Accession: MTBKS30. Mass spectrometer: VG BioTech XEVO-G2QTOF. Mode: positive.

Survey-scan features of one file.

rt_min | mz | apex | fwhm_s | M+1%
6.48 | 197.131 | 3.8e1 | 4 | -
6.71 | 424.296 | 1.5e2 | 3 | -
6.73 | 423.286 | 2.2e2 | 3 | -
6.73 | 169.085 | 1.4e2 | 4 | -
6.80 | 449.234 | 4.6e2 | 4 | 40
6.88 | 283.170 | 3.2e3 | 5 | -
6.88 | 169.085 | 2.1e3 | 5 | -
6.88 | 433.236 | 1.8e3 | 5 | 22
6.88 | 415.228 | 6.1e2 | 5 | -
6.88 | 302.183 | 1.6e2 | 4 | -
6.88 | 266.168 | 1.4e2 | 6 | -
6.88 | 266.155 | 1.3e2 | 5 | -
6.89 | 973.531 | 6.2e3 | 4 | 68
6.89 | 469.258 | 4.7e3 | 5 | 32
6.89 | 265.159 | 1.3e3 | 4 | -
6.89 | 397.221 | 1.8e2 | 4 | -
6.89 | 263.140 | 1.8e2 | 6 | -
6.93 | 171.082 | 8.1e1 | 8 | -
7.12 | 285.186 | 2.8e2 | 4 | -
7.12 | 123.080 | 8.5e1 | 4 | -
7.22 | 416.225 | 6.2e1 | 3 | -
7.24 | 433.236 | 4.1e2 | 3 | 40
7.38 | 435.252 | 4.6e2 | 4 | -
7.38 | 265.164 | 5.8e1 | 2 | -
7.38 | 211.113 | 4.4e1 | 2 | -
7.39 | 171.081 | 5.1e1 | 3 | -
7.54 | 479.270 | 5.4e1 | 6 | -
7.57 | 497.275 | 2.3e2 | 2 | -
7.57 | 479.249 | 6.3e1 | 3 | -
7.67 | 436.257 | 8.1e1 | 3 | -
7.78 | 451.248 | 2.0e2 | 2 | -
7.96 | 941.504 | 9.0e1 | 4 | -
7.96 | 418.247 | 2.7e1 | 3 | -
7.97 | 942.538 | 3.0e2 | 3 | -
8.11 | 450.241 | 1.2e2 | 3 | -
8.12 | 449.223 | 1.5e2 | 2 | -
8.13 | 171.081 | 7.4e1 | 3 | -
8.14 | 449.233 | 2.3e2 | 3 | -
8.15 | 265.156 | 4.9e1 | 1 | -
9.11 | 184.074 | 5.2e2 | 2 | -
9.12 | 521.348 | 1.9e2 | 2 | -
9.13 | 184.071 | 4.0e2 | 2 | -
10.79 | 607.254 | 1.2e3 | 2 | -
10.80 | 547.241 | 1.4e2 | 1 | -
10.80 | 608.262 | 5.1e2 | 3 | -
10.80 | 548.239 | 1.2e2 | 1 | -
10.80 | 579.253 | 6.5e1 | 2 | -
10.81 | 519.250 | 1.1e2 | 2 | -
10.81 | 606.251 | 3.4e2 | 2 | -
10.81 | 520.247 | 6.4e1 | 1 | -
10.81 | 607.260 | 1.1e3 | 1 | -
10.82 | 606.260 | 1.4e2 | 5 | -
10.82 | 609.286 | 6.1e1 | 2 | -
10.82 | 548.226 | 5.7e1 | 2 | -
10.82 | 547.233 | 1.9e2 | 1 | -
10.84 | 606.218 | 4.5e1 | 1 | -
10.87 | 607.248 | 4.8e2 | 3 | -
10.87 | 609.247 | 4.4e1 | 2 | -
10.87 | 519.241 | 4.4e1 | 2 | -
10.88 | 547.228 | 2.2e2 | 1 | -
10.88 | 607.258 | 5.3e2 | 1 | 44
10.88 | 548.238 | 5.0e1 | 1 | -
11.00 | 619.254 | 3.2e2 | 2 | -
11.01 | 636.256 | 3.4e2 | 2 | -
11.02 | 638.266 | 4.4e2 | 2 | 28
11.09 | 475.214 | 2.8e2 | 6 | -
11.09 | 593.260 | 1.8e2 | 3 | -
11.09 | 624.294 | 1.0e2 | 2 | -
11.10 | 621.271 | 1.4e4 | 3 | 43
11.10 | 561.249 | 2.3e3 | 3 | 26
11.10 | 593.280 | 3.9e2 | 3 | -
11.10 | 447.218 | 2.0e2 | 7 | -
11.10 | 446.209 | 1.0e2 | 4 | -
11.10 | 476.211 | 6.0e1 | 2 | -
11.11 | 501.225 | 4.6e1 | 4 | -
11.17 | 593.276 | 2.8e4 | 5 | 42
11.17 | 533.255 | 4.5e3 | 5 | -
11.17 | 461.232 | 7.9e2 | 4 | -
11.17 | 460.225 | 7.7e2 | 3 | -
11.17 | 505.225 | 4.6e2 | 4 | 11
11.17 | 566.277 | 6.8e1 | 5 | -
11.17 | 564.247 | 6.7e1 | 6 | -
11.19 | 476.247 | 8.2e1 | 5 | -
11.22 | 593.197 | 9.2e1 | 2 | -
11.24 | 533.266 | 6.3e2 | 3 | -
11.24 | 595.261 | 1.0e2 | 3 | -
11.37 | 462.231 | 1.5e2 | 6 | -
11.38 | 459.218 | 2.9e2 | 4 | -
11.38 | 519.280 | 2.0e2 | 3 | -
11.38 | 433.237 | 1.8e2 | 5 | -
11.39 | 607.292 | 3.2e4 | 4 | 41
11.39 | 460.225 | 5.5e2 | 4 | -
11.39 | 606.290 | 3.4e2 | 5 | -
11.39 | 447.207 | 1.2e2 | 5 | -
11.39 | 515.243 | 9.8e1 | 6 | -
11.39 | 473.220 | 9.5e1 | 2 | -
11.39 | 533.247 | 6.2e1 | 5 | -
11.39 | 548.231 | 6.1e1 | 5 | -
11.39 | 435.235 | 4.2e1 | 3 | -
11.40 | 547.270 | 4.9e3 | 4 | 47
11.40 | 461.235 | 9.5e2 | 3 | 17
11.40 | 606.280 | 5.0e2 | 5 | -
11.40 | 446.200 | 1.5e2 | 3 | -
11.40 | 520.265 | 9.1e1 | 4 | -
11.40 | 506.258 | 8.4e1 | 4 | -
11.40 | 575.286 | 8.4e1 | 5 | -
11.41 | 520.239 | 1.2e2 | 6 | -
11.41 | 487.252 | 8.7e1 | 5 | -
11.43 | 575.244 | 7.4e1 | 5 | -
11.47 | 461.227 | 1.6e2 | 2 | -
11.47 | 609.313 | 1.2e2 | 2 | -
11.65 | 149.930 | 1.7e2 | 6 | -
11.74 | 147.931 | 1.7e2 | 5 | -
11.77 | 147.928 | 7.6e1 | 3 | -
11.77 | 108.905 | 7.0e1 | 4 | -
11.78 | 106.903 | 5.9e1 | 8 | -
11.79 | 108.901 | 3.8e1 | 3 | -
11.87 | 339.340 | 1.7e2 | 2 | -
11.87 | 338.341 | 4.8e2 | 3 | -
11.88 | 338.331 | 3.0e2 | 3 | -
11.97 | 106.904 | 5.4e1 | 5 | -
12.01 | 149.928 | 1.5e2 | 5 | -
12.12 | 108.899 | 2.7e1 | 4 | -
12.17 | 149.930 | 1.1e2 | 3 | -
12.17 | 106.906 | 3.4e1 | 5 | -
12.18 | 149.935 | 7.1e1 | 7 | -
12.20 | 147.931 | 7.9e1 | 7 | -
12.26 | 149.931 | 1.8e2 | 5 | -
12.31 | 149.926 | 7.5e1 | 3 | -
12.33 | 149.934 | 1.4e2 | 5 | -
12.38 | 149.929 | 1.1e2 | 5 | -
12.40 | 106.905 | 9.6e1 | 5 | -
12.47 | 147.932 | 1.0e2 | 1 | -
12.53 | 149.932 | 1.3e2 | 5 | -
12.54 | 108.904 | 5.3e1 | 15 | -
12.58 | 147.928 | 6.2e1 | 3 | -
12.71 | 149.929 | 1.8e2 | 5 | -
12.73 | 106.904 | 4.8e1 | 8 | -
13.84 | 97.969 | 2.9e1 | 6 | -
14.15 | 97.968 | 6.8e1 | 4 | -
